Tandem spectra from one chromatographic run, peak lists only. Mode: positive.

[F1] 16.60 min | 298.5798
Big peaks: 251.3035. Mid-size peaks: 109.9849 232.9586. Small peaks: 268.3005.

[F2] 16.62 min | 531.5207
Big peaks: 349.1082 529.3220. Mid-size peaks: 189.0269 247.1464 362.8275 403.1689 411.2069 429.2142 449.3366 451.2880 471.3232 473.3069 482.2611 483.2487 485.2501 487.2380 489.2092 511.3951 513.2933 514.3536 515.3272. Small peaks: 455.2923.

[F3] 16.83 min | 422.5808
Big peaks: 336.2542. Mid-size peaks: 134.1013 337.2814 377.2193. Small peaks: 148.1059 195.1036 239.0943 321.0484 322.2244 338.2301 350.2648 351.1533 364.3032 378.2697.

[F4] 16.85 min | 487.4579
Big peaks: 305.1438. Mid-size peaks: 264.1024 429.2376 431.2580 441.2641 442.3065 467.2591 469.2489 471.2829 485.2902. Small peaks: 278.1586 287.1678 315.1755 346.1343 397.1879 415.3310 427.3076 430.2800 437.3772 440.7534 468.2263 468.5146.

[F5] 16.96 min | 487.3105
Big peaks: 253.1209 264.0530 305.0728 320.0584 399.2363 404.2168 429.2769 430.1734 431.1832 441.3158 443.3153 467.1177 469.1552 472.2806 485.3571. Mid-size peaks: 213.2251 243.0962 249.0536 273.0712 439.4601 467.4828 467.9778.

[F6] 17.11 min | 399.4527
Big peaks: 199.0285 299.1298. Mid-size peaks: 147.0775 216.9736 283.2479 311.3607 341.2285 353.2158 380.1382 381.2505 382.3015. Small peaks: 121.1003 135.0526 267.1468 271.1782 273.1924 296.2076 312.2096 355.0622 364.3202 379.1834 397.2787.

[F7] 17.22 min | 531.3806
Big peaks: 349.1169 473.3254 474.3151 485.0850 513.2211 529.4227. Mid-size peaks: 177.0410 279.0219 328.1415 350.1547 390.2152 395.8270 410.2721 411.2290 444.2670 445.2342 461.7414 462.7731 494.2445 496.2072 514.4065 515.2079.

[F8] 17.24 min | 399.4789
Big peaks: 299.1116 311.2758. Mid-size peaks: 147.1354 198.9385 341.2157 357.1743. Small peaks: 164.0663 178.0533 217.0648 240.1857 286.2111 296.3425 297.2074 300.1802 326.2406 327.0720 329.2858 343.1898 355.1151 380.2581 381.2706 381.9566.

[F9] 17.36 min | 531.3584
Big peaks: 349.1349 529.3462. Mid-size peaks: 195.0540 291.1585 359.0578 362.8448 411.2208 459.2332 473.3011 483.3865 485.2250 487.2463 511.2898 512.3165 514.5901 515.2664. Small peaks: 193.0218 321.0540 347.1707 403.1787 456.2396 513.5507.

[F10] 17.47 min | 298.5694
Big peaks: 158.0219 268.2670. Mid-size peaks: 215.0524 270.2724. Small peaks: 200.2294 279.1475.

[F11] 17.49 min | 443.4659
Big peaks: 261.1204 385.3236 399.1670. Mid-size peaks: 171.0921 247.1445 259.1369 292.1468 306.8406 311.2893 339.1144 343.2794 363.1741 383.3942 386.2222 387.1583 397.2197 398.3379 407.2068 413.2852 423.4121 425.3965 441.2173.

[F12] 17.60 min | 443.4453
Big peaks: 261.0298 385.3217 399.1262 427.2274. Mid-size peaks: 175.1890 203.1490 225.9284 226.9157 232.1045 271.0919 287.1729 306.8453 358.1758 367.3407 372.1761 386.2312 388.3033 397.2280 408.1486 421.9355 425.1771 426.3568.

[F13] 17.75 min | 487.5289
Big peaks: 305.1115 429.2534 442.2107 445.2443. Mid-size peaks: 264.1179 265.1071 299.0546 337.2237 338.0948 401.1791 407.2741 423.8710 440.1060 441.1649 445.7252 446.0358 468.2051 469.3145 470.3285 471.2602 471.5578 485.3234.

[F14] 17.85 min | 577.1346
Big peaks: 575.3271. Mid-size peaks: 557.2994 558.2571. Small peaks: 239.0855 247.1852 252.8969 263.1312 345.1793 393.0348 447.3249 448.2148 449.7112 456.3618 503.1156 517.4158 531.3315 531.9301 537.2710 541.2824 558.5577 559.4535 560.3270.

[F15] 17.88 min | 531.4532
Big peaks: 359.0538 448.9724 449.4098 459.3134 470.3823 473.4002 487.4989 489.0824 508.8005 509.0961 510.9680 511.5970 512.0955 513.1661 515.1837 515.5035 520.3372 523.1182 529.5180. Mid-size peaks: 417.2025 504.2434 521.5225.

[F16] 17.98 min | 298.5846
Big peaks: 153.0842 259.7409 274.9908 279.2395 279.8167. Mid-size peaks: 111.1469 186.0530 192.2407 195.1155 198.9053 225.0842 233.9024 236.9276 255.8659 257.1471 260.9908 267.2105 268.1482 271.3342 275.2848 281.1781 294.8042.

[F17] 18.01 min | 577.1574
Big peaks: 575.3047. Mid-size peaks: 393.1512 558.2853 559.3126. Small peaks: 163.0845 261.0681 263.2441 265.2243 313.2690 413.3758 496.3419 517.3584 554.2374 555.1713 555.4843 556.1328 557.6165 558.8184 560.2974 574.2178 574.4202 574.7993.

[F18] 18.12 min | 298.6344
Big peaks: 263.1479 279.2399 295.0345. Mid-size peaks: 115.1139 140.1157 144.1469 152.8378 180.0469 212.0528 213.1786 239.1782 251.1782 251.9903 253.0061 261.0845 270.1155 278.9929 279.7421 280.0126 281.7101 282.2193 283.1780.

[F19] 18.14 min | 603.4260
Big peaks: 525.1713 561.2911 584.1942 585.4779. Mid-size peaks: 287.0844 321.3675 343.6782 415.0757 475.4890 475.8064 505.0911 520.1010 523.0477 523.2107 524.2211 543.7491 553.3345 557.3994 583.3867 586.1080 594.3071 598.9281.

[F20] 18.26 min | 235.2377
Big peaks: 159.0590 175.1107 189.1326 191.0845 203.1039. Mid-size peaks: 119.0709 131.1737 138.9847 147.1161 151.1791 157.0860 161.0055 176.0291 185.0945 193.1136 207.1732 217.0123. Small peaks: 133.1102 158.0345 165.0652 179.0954 202.1488.

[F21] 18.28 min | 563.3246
Big peaks: 561.4127. Mid-size peaks: 193.1155 391.0538 411.2536 465.5457 482.0641 501.2718 516.0258 522.1107 522.5034 526.1594 526.7446 535.5441 538.6377 542.3665 543.9724 544.2910 544.9967 546.6453 547.6288 549.2368 558.8032.

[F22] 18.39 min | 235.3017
Big peaks: 157.0754 159.0841 185.0968 189.0906. Mid-size peaks: 131.1135 144.0444 147.1206 161.1449 175.0928 176.1337 191.0880 193.1440 203.0571 207.0563 216.9659. Small peaks: 105.0690 139.0337 140.9904 153.9279 167.0977 179.0953 217.2176.

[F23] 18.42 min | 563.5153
Big peaks: 177.0627 367.7405 393.6793 444.3048 466.1449 483.1158 484.0909 491.8071 493.2822 498.9230 503.7735 516.9671 517.1842 520.9670 527.1785 536.7166 539.5568 540.1013 543.2480 544.2340 547.2406. Mid-size peaks: 502.6596.

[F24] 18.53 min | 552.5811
Big peaks: 361.8495. Mid-size peaks: 359.8478 473.2592 491.4625 507.2361 523.6954. Small peaks: 362.8941 439.2056 453.1959 455.2592 471.6672 490.7746 491.8199 492.0723 492.8636 493.2546 493.8668 494.4554 495.4945 495.9793 510.3375 522.5988.

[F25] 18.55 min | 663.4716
Big peaks: 543.3364 607.3519. Mid-size peaks: 495.2721 544.3568 551.2622 552.2886. Small peaks: 496.2231 534.1157 545.3881 551.4385 583.2418 584.2021 599.1714 608.2917 616.0585 617.5508 617.9841 622.7728 626.2950 633.4672 635.2100 641.5035.

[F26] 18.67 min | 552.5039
Big peaks: 361.8593. Mid-size peaks: 359.8748 455.2041 491.0498 492.4395 493.2690 523.0757 524.0413. Small peaks: 362.8476 474.2129 491.3813 491.6851 492.6866 493.7050 494.8008 495.3438 495.9817 496.3996 498.4451 522.7048 523.3970 534.9912.

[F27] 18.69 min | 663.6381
Big peaks: 543.3596 551.2879 607.3137. Mid-size peaks: 495.1817 496.2167 544.3564 552.2828 608.3064. Small peaks: 336.1055 499.2993 549.2839 564.6993 584.5375 606.3970 615.8607 616.4968 617.5822 642.3685 644.3585 647.2657 647.4407 653.6608.

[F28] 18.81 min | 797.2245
Big peaks: 552.6810. Mid-size peaks: 553.6941 573.4009 676.4495 697.6764 729.3867 743.7672 750.4257 765.3032 770.5609 773.2409 778.9595 781.7216. Small peaks: 492.9615 587.9596 655.1159 698.1210 721.6334 733.0085 749.8322 764.5434 776.9254.

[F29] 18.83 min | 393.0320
Big peaks: 268.1457. Mid-size peaks: 149.0336 267.1712 269.1811 279.1109. Small peaks: 195.0959 198.9592 208.9291 211.1813 223.0869 251.1465 265.2500 309.2896 334.1237 348.1417 371.2761 374.1703 374.9202 375.3636 376.0187 376.3031 377.2137.

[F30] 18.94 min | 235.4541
Big peaks: 157.0993 159.1068 189.0700 191.1553 203.0812. Mid-size peaks: 131.0747 147.0890 161.0372 175.0496 176.0786 185.0423 193.1322 207.1064 216.9357. Small peaks: 120.9860 133.1654 138.9808 165.0642 179.0778 188.0763 217.1660 220.0256.

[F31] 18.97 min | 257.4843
Big peaks: 141.0842 233.7824 238.8615 249.1163. Mid-size peaks: 122.0799 186.0529 187.0128 197.8622 201.0531 211.9872 214.9436 217.0455 219.2516 221.2646 225.1512 236.9271 237.1971 238.0959 239.1520 239.9915 241.1152 253.2048.

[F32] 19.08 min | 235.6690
Big peaks: 159.1075 175.0821 189.0829 191.0838. Mid-size peaks: 119.0470 131.1223 133.0529 139.0487 144.0361 147.0566 157.0605 161.0683 166.1781 179.0438 185.0977 216.0526 217.1557. Small peaks: 121.1073 150.9768 176.1033 202.9375 205.0221.

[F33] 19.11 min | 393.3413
Big peaks: 268.1168. Mid-size peaks: 211.0887 267.1453 269.1189. Small peaks: 143.0972 149.0236 173.1419 197.1191 199.0560 213.2360 226.1775 229.2432 291.2349 297.1610 297.3699 309.2049 335.2973 337.2409 352.8030 364.9906 366.8385 376.2459.

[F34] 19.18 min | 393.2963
Big peaks: 268.1154. Mid-size peaks: 267.1547 269.1211 335.2007. Small peaks: 149.0441 166.9907 173.0618 175.0621 195.0855 199.0005 213.2033 223.2125 225.1648 229.1380 251.2225 266.0370 270.1093 279.2705 362.8352 370.8231 375.2696 378.8713.

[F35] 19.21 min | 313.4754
Big peaks: 165.1926 203.0530 257.2594 266.1321. Mid-size peaks: 109.0187 123.1008 137.0528 145.1441 208.1158 209.0844 270.8031 271.9908 280.1514 298.2095 299.7716 304.1359. Small peaks: 147.0491 157.0217 256.8875 272.8659 296.1330 296.8029.

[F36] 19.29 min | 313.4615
Big peaks: 103.0794 109.9981 122.9957 123.1470 126.0762 135.0843 159.1469 181.0843 277.2410 291.8030 293.8661 295.1176 311.8344. Mid-size peaks: 149.0222 215.2411 238.1783 239.0845 239.2791 252.0288 257.0485 270.9904 297.2407.

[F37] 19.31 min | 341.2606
Big peaks: 285.2508 319.7985 322.0896 323.2968. Mid-size peaks: 109.0888 111.0218 177.1668 194.0533 206.0532 217.1776 241.1750 265.2284 266.2404 277.0530 284.7731 295.3051 312.1937 314.3666 322.3403 324.2406 335.8970 336.7092.

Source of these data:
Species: Fungi
Acquired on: amaZon X
Preparation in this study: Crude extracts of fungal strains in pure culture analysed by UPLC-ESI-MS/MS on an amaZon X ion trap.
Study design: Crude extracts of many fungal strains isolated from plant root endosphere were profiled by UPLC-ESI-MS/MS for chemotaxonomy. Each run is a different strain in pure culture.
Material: crude extract of pure fungal culture
Method: UPLC-ESI-MS/MS, amaZon X
Setting: root endosphere isolate
Data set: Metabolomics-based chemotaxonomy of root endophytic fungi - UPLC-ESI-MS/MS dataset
